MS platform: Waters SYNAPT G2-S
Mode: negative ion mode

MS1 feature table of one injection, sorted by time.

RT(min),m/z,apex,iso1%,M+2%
8.74,185.075,1.0e3,-,-
8.74,832.499,9.3e2,-,-
8.75,493.336,3.5e3,-,-
8.75,645.303,1.4e3,-,-
8.75,389.197,1.3e3,-,-
8.75,413.158,1.2e3,-,-
8.75,597.323,1.1e3,-,-
8.77,481.256,5.4e3,39,-
8.77,1060.759,1.8e3,73,-
8.77,1108.755,8.5e2,-,-
8.77,277.679,8.5e2,-,-
8.79,377.109,6.6e3,28,15
8.79,417.101,5.8e3,29,-
8.79,439.245,5.0e3,22,-
8.79,877.526,3.5e3,47,26
8.79,1082.741,3.5e3,62,41
8.79,645.342,2.6e3,41,-
8.79,1177.698,1.7e3,69,-
8.79,1040.692,1.7e3,-,-
8.79,277.226,1.4e3,-,-
8.79,407.141,1.0e3,-,-
8.79,277.732,9.9e2,-,-
8.79,1110.768,9.6e2,66,-
8.79,277.742,9.5e2,-,-
8.79,905.510,9.0e2,-,-
8.82,1062.772,5.8e3,60,26
8.82,389.268,4.6e3,-,-
8.82,1056.725,2.4e3,69,58
8.82,277.694,1.7e3,-,-
8.82,1032.725,1.5e3,67,-
8.82,689.439,1.2e3,-,-
8.82,593.329,1.0e3,-,-
8.82,945.513,8.8e2,60,-
8.83,621.302,6.4e3,40,7
8.83,909.535,3.4e3,-,-
8.83,1086.771,2.5e3,66,47
8.83,387.253,1.9e3,-,-
8.83,1063.680,1.6e3,-,-
8.83,699.333,1.6e3,-,-
8.83,277.789,1.5e3,-,-
8.83,452.277,1.5e3,-,-
8.83,277.725,1.5e3,-,-
8.83,277.775,1.3e3,-,-
8.83,713.330,1.2e3,-,-
8.83,1066.708,1.0e3,62,-
8.83,841.395,9.7e2,58,-
8.83,907.521,9.3e2,-,-
8.85,627.313,3.3e3,36,-
8.85,855.444,2.8e3,40,-
8.85,916.462,1.5e3,53,-
8.85,1008.725,1.5e3,66,-
8.85,623.258,1.4e3,-,-
8.85,327.233,1.2e3,-,-
8.85,347.167,1.2e3,-,-
8.85,348.221,9.8e2,-,-
8.85,792.527,9.4e2,-,-
8.85,277.747,9.0e2,-,-
8.85,281.184,8.8e2,-,-
8.87,647.377,7.3e3,46,-
8.87,471.346,3.0e3,-,-
8.87,469.294,1.8e3,-,-
8.87,532.274,1.5e3,-,-
8.87,715.364,1.2e3,-,-
8.87,335.142,1.1e3,-,-
8.88,483.310,5.6e3,-,-
8.88,277.737,1.0e3,-,-
8.90,482.251,2.8e3,-,-
8.90,657.321,1.7e3,-,-
8.90,519.147,1.4e3,-,-
8.90,615.314,1.3e3,-,-
8.92,469.256,6.1e3,24,8
8.92,686.408,1.6e3,-,-
8.92,335.222,1.4e3,-,-
8.92,778.553,1.3e3,-,-
8.94,434.235,7.5e3,29,-
8.94,685.318,3.0e3,36,-
8.94,455.315,2.9e3,-,-
8.94,791.381,2.8e3,-,-
8.94,615.351,1.7e3,-,-
8.94,566.286,1.5e3,-,-
8.95,279.162,5.1e3,24,-
8.95,289.184,3.6e3,19,-
8.95,475.262,2.5e3,-,-
8.95,1062.676,2.4e3,-,-
8.95,741.344,2.4e3,41,-
8.95,856.506,2.1e3,-,-
8.95,542.286,2.0e3,-,-
8.95,277.760,2.0e3,-,-
8.95,711.335,1.9e3,42,-
8.95,319.194,1.7e3,-,-
8.95,528.271,1.6e3,-,-
8.95,476.273,1.6e3,-,-
8.95,277.705,1.6e3,-,-
8.95,485.289,1.5e3,-,-
8.95,765.510,1.4e3,-,-
8.95,781.372,1.3e3,-,-
8.95,277.810,9.9e2,-,-
8.95,793.544,9.0e2,-,-
8.97,463.287,7.0e3,30,12
8.97,531.272,4.1e3,-,-
8.97,465.261,3.0e3,-,-
8.97,575.258,2.7e3,-,-
8.97,807.442,2.6e3,-,-
8.97,279.232,2.3e3,-,-
8.97,471.310,2.3e3,-,-
8.97,607.196,1.5e3,-,-
8.97,277.716,1.4e3,-,-
8.97,1088.691,1.2e3,-,-
8.97,277.778,1.2e3,-,-
8.97,898.573,8.7e2,-,-
9.00,353.200,7.2e3,21,-
9.00,389.269,5.7e3,-,-
9.00,639.275,2.4e3,27,-
9.00,871.460,2.3e3,72,-
9.00,289.121,1.5e3,-,-
9.00,743.357,1.3e3,-,-
9.00,1068.718,1.3e3,69,-
9.00,430.261,1.2e3,-,-
9.00,671.212,1.0e3,-,-
9.02,248.581,5.2e3,-,-
9.02,655.308,4.8e3,37,-
9.02,673.319,3.1e3,26,-
9.02,557.286,2.9e3,-,-
9.02,611.340,2.8e3,50,26
9.02,379.156,1.8e3,-,-
9.02,183.012,1.5e3,-,-
9.02,457.256,1.2e3,-,-
9.03,645.362,7.1e3,33,10
9.03,500.277,5.1e3,-,-
9.03,545.318,4.1e3,-,-
9.03,469.331,3.7e3,-,-
9.03,453.262,3.3e3,26,-
9.03,249.079,2.9e3,-,-
9.03,619.348,1.2e3,-,-
9.03,478.294,1.1e3,-,-
9.03,459.229,1.0e3,-,-
9.05,701.407,6.8e3,-,-
9.05,653.328,3.2e3,35,-
9.05,311.222,2.0e3,-,-
9.05,857.511,1.0e3,-,-
9.07,288.619,4.4e3,-,-
9.07,792.530,1.4e3,-,-
9.07,898.482,1.2e3,-,-
9.07,749.407,1.2e3,44,-
9.07,436.250,1.1e3,-,-
9.07,627.362,1.1e3,-,-
9.07,868.439,9.3e2,-,-
9.07,1061.764,9.0e2,-,-
9.08,397.226,4.9e3,23,-
9.08,855.591,3.9e3,-,-
9.08,313.238,3.9e3,-,-
9.08,481.235,2.9e3,-,-
9.08,495.273,2.1e3,-,-
9.08,870.551,1.6e3,-,-
9.08,590.248,1.5e3,-,-
9.10,687.335,3.7e3,32,-
9.10,806.574,1.1e3,-,-
9.10,647.320,1.0e3,-,-
9.10,117.929,9.4e2,-,-
9.12,433.234,1.5e3,-,-
9.14,441.252,4.0e3,-,-
9.14,681.324,3.9e3,37,-
9.14,792.545,3.3e3,-,-
9.14,779.360,3.3e3,56,-
9.14,362.161,1.9e3,-,-
9.14,699.334,1.7e3,43,-
9.14,767.361,1.6e3,38,-
9.14,683.338,1.6e3,-,-
9.14,184.002,1.1e3,-,-
9.14,897.469,1.1e3,-,-
9.14,405.230,8.6e2,-,-
9.15,691.457,5.9e3,43,-
9.15,805.571,5.4e3,-,-
9.15,1148.842,5.2e3,65,61
9.15,907.521,5.0e3,-,-
9.15,783.576,3.6e3,-,-
9.15,929.502,3.0e3,-,-
9.15,1176.872,3.0e3,75,-
9.15,863.431,2.7e3,-,-
9.15,902.517,2.3e3,61,-
9.15,641.330,2.2e3,-,-
9.15,573.338,1.3e3,-,-
9.15,531.285,1.3e3,-,-
9.15,531.200,1.2e3,-,-
9.15,1109.759,1.1e3,-,-
9.15,769.248,1.0e3,-,-
9.15,333.210,9.3e2,-,-
9.15,277.751,9.2e2,-,-
9.18,723.336,4.5e3,35,-
9.18,491.277,4.5e3,32,-
9.18,412.252,3.1e3,-,-
9.18,323.189,1.7e3,-,-
9.18,557.288,1.5e3,-,-
9.18,896.473,1.1e3,-,-
9.18,922.576,9.3e2,-,-
9.18,625.355,9.1e2,-,-
9.20,793.377,3.9e3,34,-
9.20,269.212,1.6e3,-,-
9.20,293.086,1.5e3,-,-
9.20,721.400,1.2e3,-,-
